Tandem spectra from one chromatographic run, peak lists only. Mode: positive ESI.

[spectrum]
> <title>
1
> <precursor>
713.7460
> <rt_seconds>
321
ProductMz	RelativeIntensity
137.0920	524
151.1070	451
158.9630	536
183.0786	536
205.1232	512
227.1803	487
259.1353	463
269.1506	500
289.1483	487
293.1548	597
299.1714	536
319.1361	634
325.1755	646
357.1387	634
362.9191	475
369.1473	475
374.6578	573
425.0916	463
435.2233	597
485.1435	841
499.0966	475
499.2389	621
540.2959	487
541.5871	512
577.2478	658
600.3557	573
606.7308	487
607.7109	597
611.8040	475
637.2784	646
645.9933	731
654.2175	695
663.4262	634
685.4292	500
697.5687	463
711.4007	999

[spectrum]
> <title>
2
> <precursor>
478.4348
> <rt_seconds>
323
ProductMz	RelativeIntensity
107.0842	513
109.0992	486
131.0876	797
159.0759	554
163.1168	878
167.0900	689
169.0480	743
203.1473	581
208.0289	500
217.0710	554
219.0956	486
239.0340	513
241.1229	540
248.1267	554
277.0623	540
290.1879	607
304.1966	554
305.1726	554
325.2472	486
326.9936	500
350.9496	540
360.0438	716
363.1465	675
365.1590	500
376.2038	702
381.6848	635
392.1942	702
402.8623	554
415.2066	864
416.2151	567
417.0924	675
439.2050	540
460.2735	554
462.2054	999
475.2449	689
476.2653	607

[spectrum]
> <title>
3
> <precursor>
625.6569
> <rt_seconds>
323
ProductMz	RelativeIntensity
129.0655	560
158.9629	984
159.0809	696
159.1185	757
163.1091	696
171.0564	818
201.0032	605
218.0718	545
257.1116	651
277.1418	560
279.1030	636
280.1912	560
285.1391	833
287.1621	999
288.9148	560
303.1737	727
311.0580	545
315.6901	590
356.2028	560
369.6903	636
401.1627	560
408.1878	696
410.8535	560
411.2610	681
416.2029	727
418.8743	575
434.2316	742
452.0542	696
504.1861	605
509.3015	757
511.1759	833
516.0869	924
533.2836	939
550.3746	560
589.2906	590
598.3095	605

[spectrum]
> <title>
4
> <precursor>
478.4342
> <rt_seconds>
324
ProductMz	RelativeIntensity
95.0526	398
106.0734	495
130.0688	389
134.0937	407
140.0715	424
161.0975	407
163.0151	566
167.0797	469
183.0839	416
187.0306	416
190.0936	407
195.1168	424
197.1338	486
235.1458	371
250.0266	380
267.1498	433
269.9999	398
282.9926	433
288.1407	513
288.2387	380
290.1506	389
293.0592	380
315.1175	460
329.1560	380
339.2540	380
341.1148	433
341.1846	813
362.1006	416
368.0736	371
381.1523	416
408.1917	451
415.2030	999
415.2474	477
419.2449	371
420.2363	398
475.2452	380

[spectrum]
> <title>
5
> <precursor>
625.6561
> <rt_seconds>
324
ProductMz	RelativeIntensity
122.0980	866
176.1557	626
181.1237	679
189.0443	519
199.0893	493
200.0592	692
200.1154	493
202.0822	639
219.0632	732
234.7950	493
261.1700	506
274.1256	493
285.1424	506
296.1981	506
301.1674	586
306.1745	586
311.1211	613
320.1000	613
330.8550	573
333.1210	653
345.2249	599
373.1954	613
407.1873	586
435.3144	719
457.9923	639
502.1194	599
519.7458	626
520.3040	519
547.8611	519
551.1122	506
571.7389	666
579.0531	546
587.3454	533
595.3877	533
612.3796	706
623.3459	999

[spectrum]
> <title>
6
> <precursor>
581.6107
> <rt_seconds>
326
ProductMz	RelativeIntensity
98.0616	952
109.1011	999
112.0493	905
116.0506	656
159.0781	734
210.0222	734
225.1330	687
230.1044	781
250.9301	687
273.1541	672
294.1635	672
331.1984	656
332.1297	656
332.3328	687
345.1836	672
375.1964	718
385.1753	656
385.2222	687
391.1145	672
417.9902	718
428.1774	796
445.7253	703
446.1413	672
461.2422	828
474.1996	672
487.2530	656
497.1903	890
498.9356	749
507.3042	843
508.5240	656
537.0988	687
542.7628	890
547.2736	718
554.9157	781
563.1963	687
579.3338	703

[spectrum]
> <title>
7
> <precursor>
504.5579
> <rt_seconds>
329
ProductMz	RelativeIntensity
97.1041	97
147.1166	84
149.1340	171
175.1120	95
178.0936	89
189.0655	89
189.0901	89
189.1252	232
190.1320	110
198.0791	93
215.0199	84
217.1930	188
218.0886	87
219.0300	87
225.1236	84
232.1688	169
233.1719	82
234.1726	85
242.1566	80
288.2242	110
302.1893	84
304.8900	82
316.2256	300
340.1624	85
349.1947	97
355.2782	110
361.1647	82
373.2441	89
401.3565	87
419.1293	89
425.2417	104
429.3114	999
430.3216	125
431.3099	118
474.7665	97
485.2511	85

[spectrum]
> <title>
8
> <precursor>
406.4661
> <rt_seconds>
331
ProductMz	RelativeIntensity
141.0497	535
159.1099	548
161.0409	717
171.1177	773
197.0995	535
197.1387	563
205.0847	619
215.1213	647
220.1114	605
224.1387	535
229.1173	661
237.1134	661
248.1325	745
258.1063	633
265.1548	675
273.0902	633
276.1536	605
287.1567	591
288.2334	577
289.2579	689
298.2957	647
300.0993	591
305.1288	591
315.1825	619
315.2179	619
317.1300	999
325.0978	577
336.1655	591
338.2153	591
350.1350	563
352.1746	760
367.1784	563
371.2389	563
378.2379	633
387.2420	577
391.1125	816

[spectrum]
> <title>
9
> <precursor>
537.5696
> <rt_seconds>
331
ProductMz	RelativeIntensity
109.1005	506
123.0397	530
152.1080	506
156.0724	506
169.0805	578
171.0656	506
171.1229	590
186.0618	578
205.0876	518
209.1713	554
213.1181	506
213.1646	554
215.1388	518
217.0929	494
217.1604	566
237.0923	542
271.1404	506
277.1498	578
277.1763	494
279.2008	999
281.0659	482
283.0945	482
287.0859	530
307.2249	530
333.1696	530
380.9944	494
414.1687	518
425.2239	494
439.2186	518
471.8256	614
492.8712	626
498.2488	578
499.7290	506
500.3207	614
505.2824	506
535.3053	842

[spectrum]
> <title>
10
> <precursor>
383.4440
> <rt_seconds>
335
ProductMz	RelativeIntensity
91.0588	83
106.9043	67
117.0554	64
121.0623	148
121.1015	76
133.0847	117
144.0908	67
145.1030	124
147.0850	61
165.0881	312
171.1176	63
177.1151	80
178.1112	68
183.0999	161
192.0369	64
194.1069	103
211.1097	76
227.1371	61
238.1501	66
243.1818	61
246.9978	71
250.1697	63
251.1434	77
251.1841	77
271.1523	999
271.1928	80
272.1569	188
274.1645	63
277.2176	180
278.2839	71
279.2054	67
307.2166	86
308.9712	68
320.2735	70
322.1338	63
381.2612	80

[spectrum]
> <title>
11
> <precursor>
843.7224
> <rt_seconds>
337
ProductMz	RelativeIntensity
95.0833	359
119.0927	328
191.1123	344
199.0719	328
223.0892	336
294.0676	352
299.1031	695
304.9006	344
309.1309	336
335.2079	368
358.2288	376
361.2357	647
365.1883	384
367.1375	551
385.1430	631
395.9456	384
396.1674	336
443.1993	336
453.1831	328
457.1722	336
472.1906	511
472.3030	399
481.2039	895
516.3069	495
539.2042	999
557.2164	815
559.1982	328
567.2290	743
626.2612	471
637.2964	352
653.2690	639
729.3132	368
739.3211	368
740.3036	368
786.1569	392
841.4826	560

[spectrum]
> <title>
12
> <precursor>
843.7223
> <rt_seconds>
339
ProductMz	RelativeIntensity
157.1011	384
195.0632	304
237.1568	324
273.1749	317
281.0995	483
282.1032	423
302.0888	324
309.1366	304
320.2624	311
330.6653	304
358.1463	324
367.1374	913
379.2882	311
385.1383	979
395.1602	754
431.2203	331
453.1714	635
454.1657	483
471.1839	787
473.2108	370
481.2032	999
514.4178	344
557.2260	324
563.2325	357
567.2416	880
643.2554	741
653.2835	780
655.2377	298
655.7268	317
729.2867	536
730.2987	344
739.3091	635
765.4222	304
814.4584	298
841.4041	298
841.4446	324

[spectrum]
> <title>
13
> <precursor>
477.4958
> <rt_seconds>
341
ProductMz	RelativeIntensity
130.0842	500
135.1228	255
138.0202	277
166.0312	272
166.1261	311
171.1071	261
200.0780	255
212.1205	266
231.1706	244
236.2140	327
246.1580	244
248.1239	999
248.1539	300
250.1295	250
252.1632	338
275.9493	255
285.1883	244
301.2140	244
320.9358	250
321.1890	261
325.1704	250
331.1613	244
351.1233	333
351.2128	294
385.1978	250
390.8460	272
403.2441	294
406.8604	255
425.2743	255
436.0394	255
436.7003	294
439.1833	300
440.1919	261
455.2648	311
457.8329	244
467.6779	377

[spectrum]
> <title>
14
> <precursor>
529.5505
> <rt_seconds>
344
ProductMz	RelativeIntensity
348.2491	51
349.2519	33
388.2852	44
432.2727	999
433.2751	271
434.2744	72

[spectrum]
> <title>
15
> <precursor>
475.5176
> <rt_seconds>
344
ProductMz	RelativeIntensity
121.0705	482
137.1173	482
147.1144	999
154.0758	482
155.0852	566
158.0757	566
167.0922	602
168.9984	710
173.1286	506
175.1558	626
183.0835	542
188.0629	602
188.1503	554
209.1866	542
220.1183	494
229.1515	638
245.1511	518
248.1255	915
271.8236	566
296.1153	530
302.1378	530
305.1024	469
307.1111	614
335.9554	506
339.1909	482
346.2289	734
352.1575	530
353.6714	518
373.6868	662
379.2697	494
383.2288	506
399.0880	530
438.2119	578
459.3251	614
464.9674	650
473.3200	674

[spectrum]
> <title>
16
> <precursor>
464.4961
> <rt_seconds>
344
ProductMz	RelativeIntensity
98.9720	585
135.0791	463
157.0516	475
167.0047	500
181.0885	512
194.8274	512
200.0615	719
210.0855	621
211.1020	597
213.1248	719
217.0470	451
224.1725	634
231.0379	487
234.1394	487
237.0103	451
244.0339	634
250.0796	585
265.0393	512
273.1473	621
281.0771	548
286.2146	463
289.0223	548
289.1522	585
291.2424	536
311.0642	475
320.9828	707
338.1217	475
355.1399	670
357.1339	646
371.1431	512
394.2174	634
398.1821	634
432.2741	536
433.2835	999
448.2408	524
454.7181	695

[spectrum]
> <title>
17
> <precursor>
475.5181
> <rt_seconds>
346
ProductMz	RelativeIntensity
122.1016	511
124.1151	659
137.1008	534
140.0681	999
145.0555	500
157.0289	522
161.1349	522
183.1102	488
185.1407	579
194.0891	613
198.0764	534
215.1483	590
234.0904	488
234.1787	488
235.1725	500
236.1500	522
279.1918	500
341.2220	500
346.2368	511
347.2409	954
350.0840	500
378.2647	783
399.0716	534
416.2054	568
417.1762	568
422.1289	556
425.2875	647
427.7279	647
431.6547	579
436.2288	534
441.2408	534
443.2906	738
456.2379	556
458.7278	488
465.2072	579
473.2863	534

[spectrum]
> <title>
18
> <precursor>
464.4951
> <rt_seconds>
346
ProductMz	RelativeIntensity
130.0571	393
137.0589	606
155.0826	468
163.0552	606
173.0918	404
199.1448	404
210.1170	425
213.0026	595
215.0695	446
224.1157	500
226.1489	489
244.1537	606
279.9071	414
285.1112	468
291.1639	436
299.0602	446
300.8729	521
311.2499	457
313.1732	521
316.2018	393
327.1292	659
329.1332	425
332.8112	468
343.2633	563
354.6784	425
387.0123	468
401.1095	478
411.9337	425
425.1966	425
432.2645	999
436.6882	446
442.7426	393
461.3226	404
462.2848	425
462.3190	404
462.9010	393

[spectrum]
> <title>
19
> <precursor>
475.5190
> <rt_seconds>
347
ProductMz	RelativeIntensity
140.0743	601
156.1375	534
174.1431	659
184.0323	568
187.1442	568
199.0269	500
200.0979	624
201.0391	590
215.1775	579
223.1388	659
224.2050	556
225.1774	568
229.0729	613
275.1271	806
281.1002	534
290.1157	601
293.0514	511
304.1330	534
308.1962	511
311.1097	579
313.2735	772
315.2860	659
334.6833	579
346.2393	999
378.2567	885
379.2614	647
381.2481	545
394.2205	522
397.8720	590
399.2187	556
404.6801	545
407.1577	545
424.2534	704
440.2294	511
451.1444	545
470.2120	590

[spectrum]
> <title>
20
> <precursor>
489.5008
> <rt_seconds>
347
ProductMz	RelativeIntensity
97.9156	666
129.0695	638
145.0939	999
150.1295	583
152.0447	624
161.0919	652
172.0905	638
190.1286	680
194.0142	583
198.9960	680
201.1830	583
203.0189	611
212.9329	541
217.9799	555
236.1163	527
242.9344	541
248.1266	985
264.1877	736
288.9307	763
293.1161	597
298.1352	708
313.2770	541
316.2407	569
321.2534	638
339.6635	597
365.1450	957
370.2784	624
379.6607	791
401.1627	597
406.1766	999
422.7383	819
426.3422	763
427.2477	999
433.1691	611
442.7049	708
487.7265	583

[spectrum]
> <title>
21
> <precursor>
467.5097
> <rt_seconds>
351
ProductMz	RelativeIntensity
94.9786	72
115.0366	75
125.0792	72
130.0834	215
143.1430	96
146.0639	85
172.0567	99
184.0553	92
184.1304	149
194.0837	79
196.1707	126
212.1279	133
223.0803	80
224.1630	263
224.2797	83
225.0522	80
226.1405	162
231.1255	98
233.1070	88
237.0285	96
240.0650	79
244.1520	999
245.1530	171
246.1609	76
289.1028	73
315.1872	82
338.2314	190
340.1296	79
388.2030	216
400.1976	75
401.1722	73
405.1769	85
407.2855	193
408.1906	76
415.2198	80
464.2988	82

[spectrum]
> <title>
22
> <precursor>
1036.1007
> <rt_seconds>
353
ProductMz	RelativeIntensity
257.1294	21
301.1797	20
432.2735	254
433.2733	98
434.2854	22
529.3251	999
530.3309	305
531.3329	78
540.6307	20
669.5152	20
897.4923	23
945.6262	21
1033.8019	20

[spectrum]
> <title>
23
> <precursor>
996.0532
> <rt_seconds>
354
ProductMz	RelativeIntensity
173.1308	65
233.1108	62
273.1368	63
285.2216	76
288.9269	60
303.0924	66
330.0865	63
343.1190	63
365.2827	76
385.1545	68
418.8803	65
419.1776	63
432.2719	270
433.2776	102
474.2154	62
487.1635	68
488.2490	72
489.2945	999
490.2947	413
492.3040	79
495.0967	65
525.7532	68
529.3231	371
530.3273	119
544.2827	60
563.2747	79
572.3215	65
584.2603	66
652.3729	65
665.3101	63
693.4456	77
781.9653	68
797.2579	82
831.9221	77
840.0632	62
979.9041	74

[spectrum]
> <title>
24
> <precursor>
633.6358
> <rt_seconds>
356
ProductMz	RelativeIntensity
124.9874	469
126.0530	457
127.1052	505
128.0672	541
151.0666	505
158.9566	481
163.1104	999
197.1189	602
219.1027	505
249.1131	505
253.1810	554
278.1774	590
297.1830	481
320.2577	505
326.0525	505
329.2164	614
333.6598	674
339.1048	602
349.2044	541
376.1506	554
410.2777	578
419.2050	554
435.1632	493
436.2274	734
462.1330	638
465.2052	481
465.2610	469
480.2301	529
506.2798	529
511.2213	554
545.2890	505
558.2015	590
563.7029	493
591.7230	529
619.4614	481
631.3317	770

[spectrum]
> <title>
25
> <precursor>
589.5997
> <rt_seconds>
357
ProductMz	RelativeIntensity
135.1294	24
135.9100	21
188.0267	25
348.2499	47
356.1591	22
388.2793	53
400.2549	34
432.2723	999
433.2761	273
434.2773	48
448.2600	22
529.3195	31
550.2169	20
572.2587	20

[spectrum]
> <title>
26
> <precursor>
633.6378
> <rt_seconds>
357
ProductMz	RelativeIntensity
123.1015	291
147.0752	269
168.0162	291
227.1818	252
235.0924	401
247.1857	285
265.1678	263
267.1253	236
269.9688	302
299.0796	324
306.1482	313
335.2122	236
343.2106	263
351.0852	269
357.2415	252
361.1876	280
389.2239	417
391.2256	280
394.3344	373
416.1433	269
435.1723	346
435.2326	252
449.6851	269
464.7381	241
496.3320	275
511.1995	247
522.3406	258
529.3539	247
535.2348	241
544.3167	999
547.8976	329
562.3675	247
573.5114	247
577.4208	280
581.3147	296
631.3904	472

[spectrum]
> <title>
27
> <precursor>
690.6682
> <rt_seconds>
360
ProductMz	RelativeIntensity
119.1226	254
151.0765	315
151.1670	276
161.0989	232
184.0844	337
191.0555	248
194.0579	265
201.1259	287
203.1401	315
207.1387	232
210.1092	999
223.1477	254
224.1190	403
229.1594	254
230.1636	237
247.1636	237
264.1738	259
279.0744	254
313.1263	254
323.2311	248
353.2246	232
355.2332	232
363.6825	309
370.0359	326
380.1480	304
429.2256	304
469.2917	259
517.2546	287
520.2594	348
527.1491	232
609.2869	237
646.8130	298
651.3350	237
653.7291	292
670.3789	265
688.2927	298

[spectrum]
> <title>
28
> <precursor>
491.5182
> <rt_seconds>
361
ProductMz	RelativeIntensity
117.0685	256
130.0840	392
134.0653	272
144.0647	225
155.0302	225
163.1158	303
199.1528	235
239.2356	293
241.0673	230
248.1268	491
281.0829	230
288.9131	309
289.9287	267
307.1589	282
313.2737	633
317.1572	230
334.1186	267
337.2540	235
346.7145	230
353.1279	309
365.1607	272
378.1570	241
383.1574	282
388.1614	230
401.2919	256
422.0994	241
433.1930	235
447.2077	267
449.3142	241
467.0707	298
469.2923	272
472.3319	251
474.3320	246
489.2916	999
489.3484	288
489.6698	439

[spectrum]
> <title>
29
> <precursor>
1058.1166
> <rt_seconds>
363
ProductMz	RelativeIntensity
191.1394	30
193.0921	31
277.1536	31
311.0880	31
313.1727	35
347.2262	34
362.9019	28
365.0583	27
380.1294	30
403.2797	38
432.2727	189
432.3157	32
433.2595	54
449.1626	33
476.1021	33
491.3088	999
492.3085	329
493.3173	59
517.2466	30
524.9276	28
529.3318	51
530.3256	47
542.1539	36
587.3569	39
589.3453	432
590.3438	217
591.3552	79
594.2394	30
705.2907	39
755.5117	30
756.0478	39
761.8531	28
907.3672	28
937.8647	33
949.1906	33
1016.1998	32

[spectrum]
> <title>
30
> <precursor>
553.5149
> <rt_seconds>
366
ProductMz	RelativeIntensity
58.9010	303
130.0817	277
134.0914	432
136.0090	277
170.0081	335
185.1131	290
236.1218	297
243.1293	419
250.0786	297
254.1045	851
266.1442	497
272.1146	999
273.1228	329
280.2927	284
282.0962	800
283.1135	277
284.1402	277
285.0701	284
291.1428	361
300.1104	787
300.1546	290
301.1112	490
323.2136	277
356.1255	284
361.1774	413
373.1624	309
374.1779	413
422.2505	290
426.1849	309
447.2454	297
486.2060	284
507.2696	316
511.7712	309
527.9998	316
550.6653	329
551.2983	329

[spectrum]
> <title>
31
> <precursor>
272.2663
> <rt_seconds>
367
ProductMz	RelativeIntensity
128.9923	31
130.0840	33
138.0197	33
140.1013	33
161.0965	31
186.0612	38
195.0851	33
203.0609	33
206.0844	48
207.0644	33
208.1022	31
210.1113	54
222.0750	49
224.0935	53
228.1237	81
232.0622	69
233.1196	33
234.0891	62
236.1310	37
238.1430	50
239.0725	31
250.0750	73
251.0748	58
254.1036	57
254.1393	772
254.2396	36
254.7696	36
255.1377	36
256.1544	54
257.2057	33
263.1448	999
263.7765	31
264.1468	38

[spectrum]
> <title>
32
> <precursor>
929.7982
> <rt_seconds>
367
ProductMz	RelativeIntensity
145.0670	277
149.0922	445
201.0356	301
227.1457	271
281.0984	638
299.1124	500
299.1701	283
309.1326	662
335.1557	301
335.1812	313
367.1369	770
367.2737	319
385.1417	638
397.1746	307
471.1798	319
472.1862	289
477.1135	289
481.2026	433
482.2084	319
491.3040	879
492.3119	343
539.2141	457
557.2148	482
567.2463	999
568.2433	403
637.5150	265
643.2520	488
653.2704	548
669.8487	265
683.3109	265
711.2950	313
730.2971	367
739.3214	578
740.3239	488
815.3287	265
869.9087	313

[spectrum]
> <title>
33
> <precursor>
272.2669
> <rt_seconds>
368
ProductMz	RelativeIntensity
86.9634	50
103.1057	56
109.0590	67
133.1015	52
137.0934	59
138.0573	55
154.1344	57
166.1256	74
177.0748	65
179.1089	47
183.0989	53
183.1177	51
206.0811	49
210.1145	90
211.2052	53
222.0761	52
228.1322	129
236.0957	50
237.1379	57
238.1103	63
250.0770	49
252.1660	58
253.0831	56
254.1404	510
254.2589	57
254.7383	51
255.2149	53
263.1452	999
264.0878	56
264.1498	75
268.0854	210
268.1279	52
270.2696	49
270.3162	52

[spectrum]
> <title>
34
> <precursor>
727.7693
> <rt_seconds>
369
ProductMz	RelativeIntensity
153.0837	470
172.0351	717
199.0795	517
211.0518	517
248.1400	646
250.1570	517
258.1221	470
261.1295	482
294.1891	541
303.1852	576
313.1825	482
318.2136	494
319.1940	482
339.1870	541
345.2408	494
353.1684	658
357.2148	588
370.1965	693
379.1902	505
383.1918	470
389.6807	599
400.1958	705
427.1709	999
430.6824	517
491.3194	752
492.3101	576
560.1655	529
565.2396	740
566.2430	717
578.3147	623
583.1146	482
655.2918	505
668.3453	541
674.5378	635
725.3363	682
725.3854	541

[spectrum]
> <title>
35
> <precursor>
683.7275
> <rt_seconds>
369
ProductMz	RelativeIntensity
109.1046	657
149.0945	712
160.9499	534
166.1205	684
186.1241	548
197.0799	602
217.0974	684
241.1936	643
268.0332	671
283.1613	534
300.1680	753
312.0074	548
312.9854	548
329.1789	534
338.6874	575
340.2088	561
357.2073	616
379.2406	780
383.1373	534
388.1076	630
399.2569	575
458.2104	643
491.3094	999
491.3613	575
492.3019	739
498.3030	548
500.2849	575
535.2159	561
559.3510	766
587.2399	725
596.8019	698
604.1306	534
651.4009	588
667.2243	602
671.3993	534
672.9366	602

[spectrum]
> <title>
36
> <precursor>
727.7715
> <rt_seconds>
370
ProductMz	RelativeIntensity
130.0838	407
149.0945	380
159.0796	690
161.0609	398
163.0723	610
177.0932	407
196.9123	442
197.1609	469
214.1708	460
217.0898	477
226.9536	389
227.1407	469
247.1541	380
248.1374	530
260.0823	380
264.9829	407
274.1437	681
310.1649	380
331.7870	389
335.2501	442
356.1888	477
459.2843	389
469.3241	539
491.3064	999
507.3192	398
560.0476	469
565.2774	539
574.2734	451
600.3606	566
641.3436	433
653.6627	442
658.2188	380
662.3860	504
689.3502	380
724.2862	469
724.4308	460

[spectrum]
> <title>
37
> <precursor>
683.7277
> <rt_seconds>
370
ProductMz	RelativeIntensity
70.0413	535
121.0239	500
135.0229	595
152.9803	500
189.0812	512
199.1159	583
212.1430	512
221.0481	607
223.1685	642
269.1844	547
281.1925	500
315.1858	500
317.0290	523
321.1308	535
324.1761	666
333.1948	630
378.1950	547
385.2433	654
396.6568	607
400.1898	571
424.0058	559
430.8967	535
435.1119	654
467.5602	559
488.1773	523
491.3123	999
497.3122	856
502.2182	607
516.3542	523
529.1931	571
544.2968	512
563.2024	642
579.0853	571
598.2643	975
607.2433	523
621.2557	559

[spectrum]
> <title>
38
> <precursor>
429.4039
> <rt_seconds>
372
ProductMz	RelativeIntensity
95.0480	77
97.0626	70
119.0835	80
129.0668	63
147.1166	70
151.0520	75
157.0683	77
168.0934	68
182.0985	79
185.0101	72
196.1174	61
199.0262	72
207.9786	65
209.1310	63
251.1400	66
260.1370	79
262.3078	84
263.1657	128
283.0743	89
299.2002	72
301.1349	82
318.2740	73
325.1551	72
327.1551	999
327.3223	93
328.1570	317
341.1124	68
347.2033	68
361.1521	93
371.1621	68
373.2043	82
390.6796	63
413.0516	73
417.2032	86
427.2368	84
427.8910	70

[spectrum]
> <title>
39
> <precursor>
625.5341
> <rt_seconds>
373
ProductMz	RelativeIntensity
130.0861	533
164.1083	577
169.1995	522
181.1225	610
191.0840	466
192.0535	544
199.1245	477
241.1567	488
263.1271	533
280.8758	477
326.1391	644
331.1641	522
343.0999	488
343.1810	544
368.2506	633
369.1485	655
413.1690	488
456.2407	500
496.7442	522
497.2943	555
501.2309	899
503.2358	477
516.2190	732
519.2380	511
520.2489	599
537.3174	500
548.2363	854
549.2391	799
566.2623	799
575.2297	732
607.2521	999
609.2453	522
622.2584	577
622.3986	622
623.3527	610
623.4166	477

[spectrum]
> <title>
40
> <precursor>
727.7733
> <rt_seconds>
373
ProductMz	RelativeIntensity
132.0521	506
134.0282	271
159.0823	278
163.1080	265
171.1177	333
177.0906	500
197.0939	265
219.0912	376
226.1182	296
255.1767	296
263.1626	302
273.1465	999
274.1506	395
285.0296	278
287.1264	271
295.1252	296
298.1136	432
301.0549	321
302.1506	555
327.1543	395
337.1787	271
339.1895	265
341.2027	419
356.1891	389
372.1442	290
382.2142	666
429.2267	271
505.3315	333
509.2980	271
519.3205	308
553.0909	284
574.3072	333
624.8472	407
667.2556	278
722.7560	302
723.4944	296

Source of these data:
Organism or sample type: Cyanobacteria
Acquired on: maXis
Preparation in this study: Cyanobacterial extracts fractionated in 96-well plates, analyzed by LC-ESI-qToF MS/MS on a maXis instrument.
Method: LC-ESI-qToF MS/MS, maXis
Title: Cyanobacteria
MassIVE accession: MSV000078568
